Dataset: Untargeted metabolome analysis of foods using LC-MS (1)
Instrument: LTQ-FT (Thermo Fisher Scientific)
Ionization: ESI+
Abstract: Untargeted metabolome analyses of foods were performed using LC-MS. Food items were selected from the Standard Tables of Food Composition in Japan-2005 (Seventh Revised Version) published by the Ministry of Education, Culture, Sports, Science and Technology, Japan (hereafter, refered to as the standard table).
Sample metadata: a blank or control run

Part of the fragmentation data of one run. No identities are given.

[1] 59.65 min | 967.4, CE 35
383.3;26
937.1;100
949.6;69

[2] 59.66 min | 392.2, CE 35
123.0;44
142.8;37
147.0;52
148.7;46
150.1;27
167.0;58
169.1;36
189.0;31
254.9;34
261.7;34
269.4;16
279.3;100
280.5;65
286.1;45
295.2;22
305.8;41
314.9;50
343.2;27
349.5;31
358.2;45
375.2;53
378.5;21

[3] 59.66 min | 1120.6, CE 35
1091.6;100

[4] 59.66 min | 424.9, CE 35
200.4;25
227.1;47
241.1;100
263.5;12
293.4;26
298.3;22
322.9;40
365.5;20
380.5;52
389.3;60
407.5;32
408.1;44

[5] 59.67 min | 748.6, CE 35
247.6;44
265.8;17
268.5;11
482.9;15
499.6;100
532.0;13
623.4;28
694.8;11

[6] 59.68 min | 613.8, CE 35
463.5;100
477.7;88
529.1;15
573.0;41
596.1;95
613.6;69

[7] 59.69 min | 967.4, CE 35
615.4;54
639.3;15
649.3;18
833.5;97
887.2;100

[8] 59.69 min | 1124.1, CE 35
1109.9;100

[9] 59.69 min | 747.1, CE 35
479.2;100
549.4;92
720.1;49
743.8;49

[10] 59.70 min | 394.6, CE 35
141.2;16
171.2;40
233.2;11
254.0;34
282.2;19
287.3;53
324.1;18
336.1;20
362.1;19
377.4;100

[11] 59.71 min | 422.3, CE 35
126.8;63
128.0;9
131.1;11
133.0;35
164.9;12
211.0;16
223.1;31
239.1;11
247.3;15
280.7;18
293.3;52
299.3;10
325.2;16
337.5;10
341.5;36
344.4;41
351.3;16
357.2;47
366.4;40
369.2;59
377.0;23
377.9;12
387.0;32
391.3;33
395.3;42
403.9;22
404.9;100

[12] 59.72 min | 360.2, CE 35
137.2;9
155.0;13
165.4;3
203.1;4
214.0;4
223.2;7
231.2;16
249.1;5
255.2;8
263.1;7
271.2;28
275.2;25
277.4;18
293.2;7
297.3;5
307.2;21
318.9;7
324.9;21
342.1;100
343.1;59

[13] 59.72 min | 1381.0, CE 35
413.8;100
988.7;25
1264.7;17
1273.3;60

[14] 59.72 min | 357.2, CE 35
245.2;3
260.1;6
315.8;5
321.2;6
339.2;100
340.0;4

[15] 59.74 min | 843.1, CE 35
271.0;100
653.8;33

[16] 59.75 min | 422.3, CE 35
156.8;44
196.0;37
239.2;20
261.1;11
265.5;26
283.3;48
285.3;14
293.1;9
295.4;14
297.5;34
310.9;8
337.5;45
355.3;19
376.2;40
377.0;19
387.1;100
391.4;39
394.8;19
404.2;24
405.1;22
406.1;10

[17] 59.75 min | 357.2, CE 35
160.9;10
170.1;4
211.0;4
225.1;6
245.2;4
261.6;5
269.0;5
289.7;3
320.9;4
339.3;100

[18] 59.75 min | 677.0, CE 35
631.0;100

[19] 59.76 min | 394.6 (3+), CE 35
115.1;20
133.4;54
167.4;30
175.3;12
183.1;74
209.3;10
263.4;54
275.1;15
280.3;17
289.2;16
291.2;100
309.4;21
331.1;58
349.1;16
376.5;73
622.1;16
789.0;23

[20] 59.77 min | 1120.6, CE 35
848.9;100

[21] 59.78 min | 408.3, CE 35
125.2;24
163.4;13
167.1;11
169.2;25
173.0;34
221.3;19
229.3;23
234.4;17
239.3;39
249.2;22
272.9;11
316.4;32
359.0;10
367.2;16
391.0;100
391.7;15

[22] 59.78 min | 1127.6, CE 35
891.4;100

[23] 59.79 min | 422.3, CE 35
123.1;45
169.2;34
240.0;10
257.3;10
280.1;59
311.5;71
347.0;22
359.1;55
369.3;23
373.0;10
385.1;9
386.9;59
405.2;100

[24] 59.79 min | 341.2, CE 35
133.3;4
152.9;3
203.1;7
223.3;5
253.1;3
259.5;12
267.2;5
283.3;7
300.0;6
305.5;5
323.2;100

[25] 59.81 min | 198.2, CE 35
57.9;17
59.7;9
67.2;11
69.0;24
71.0;12
72.1;8
79.2;8
80.9;32
81.9;12
82.9;58
84.0;3
85.0;13
92.9;68
95.0;15
96.8;70
98.0;14
98.9;13
100.0;29
107.0;36
110.2;7
111.1;10
114.2;15
121.0;25
125.1;29
128.0;17
135.0;25
142.3;24
156.1;16
156.8;16
161.2;9
163.2;29
169.0;11
170.4;23
180.1;100
181.0;4

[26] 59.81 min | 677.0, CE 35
315.5;90
426.4;50
442.4;38
603.0;49
631.4;100
640.4;44
658.6;23
659.2;23

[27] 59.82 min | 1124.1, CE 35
981.5;95
1001.6;100

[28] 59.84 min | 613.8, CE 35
308.1;30
367.5;100
425.7;18
471.8;11
492.8;21
509.3;15
596.1;48

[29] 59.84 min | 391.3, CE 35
148.9;91
161.2;12
167.2;44
193.3;43
195.2;20
210.2;27
229.1;69
232.9;17
256.0;66
260.6;24
272.9;10
279.5;57
280.1;10
311.9;10
343.1;50
356.9;100
374.3;93
375.3;79

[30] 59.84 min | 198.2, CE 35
66.8;20
69.0;48
71.0;25
72.2;6
78.8;7
80.9;26
82.9;98
85.2;23
86.1;19
92.8;49
95.1;95
97.1;88
99.8;24
105.0;12
107.0;33
109.2;6
110.9;100
112.1;5
114.0;40
115.7;12
121.1;30
123.2;13
124.8;32
128.1;99
135.0;37
139.2;24
152.0;10
156.2;40
157.1;72
161.2;6
163.2;51
170.0;28
180.3;9
181.3;16

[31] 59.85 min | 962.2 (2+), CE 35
253.9;10
472.4;8
858.1;9
943.6;11
1817.1;7
1822.9;18
1823.8;24
1828.1;7
1833.8;11
1845.3;19
1859.1;8
1870.5;35
1875.4;10
1876.9;6
1877.9;95
1880.1;20
1885.7;11
1887.0;15
1890.9;9
1894.1;100
1895.2;34
1895.9;11
1896.7;7
1898.3;16
1899.0;12
1900.4;83
1901.2;5
1906.6;97
1907.8;11
1913.5;43
1915.6;62
1917.5;7
1919.1;9
1922.7;76
1923.4;34
1924.8;14

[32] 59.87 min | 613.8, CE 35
228.3;33
311.0;28
402.2;100
415.5;13
441.6;45
472.0;48
483.4;46
525.5;35
576.8;46
586.2;29
596.3;36
597.0;48

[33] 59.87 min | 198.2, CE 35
66.9;5
69.3;9
76.9;9
80.8;12
82.8;51
85.7;8
90.9;17
93.0;15
95.0;30
96.9;100
98.8;18
100.0;12
106.9;37
109.0;12
110.7;30
113.9;36
114.7;4
121.0;35
125.1;26
128.3;12
135.2;6
138.9;33
142.1;5
154.0;4
156.0;11
176.1;8
180.1;55
181.2;37

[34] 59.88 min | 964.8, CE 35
941.4;64
945.8;95
946.8;25
965.2;100

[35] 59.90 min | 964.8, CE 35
902.2;24
911.5;100
946.4;43

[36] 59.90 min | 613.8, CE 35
204.9;33
327.3;11
340.5;25
365.6;23
419.3;7
433.5;6
441.5;22
454.8;7
499.1;44
517.0;39
521.3;24
530.5;77
544.2;13
593.1;23
595.4;33
596.0;100
596.6;9
599.7;65

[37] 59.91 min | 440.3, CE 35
350.2;100
365.7;89
423.0;92

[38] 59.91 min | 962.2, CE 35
307.8;28
414.8;15
742.3;34
816.1;100

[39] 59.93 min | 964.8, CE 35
669.9;100
763.7;100
838.5;30
928.9;22

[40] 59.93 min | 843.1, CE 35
254.7;100
824.2;41
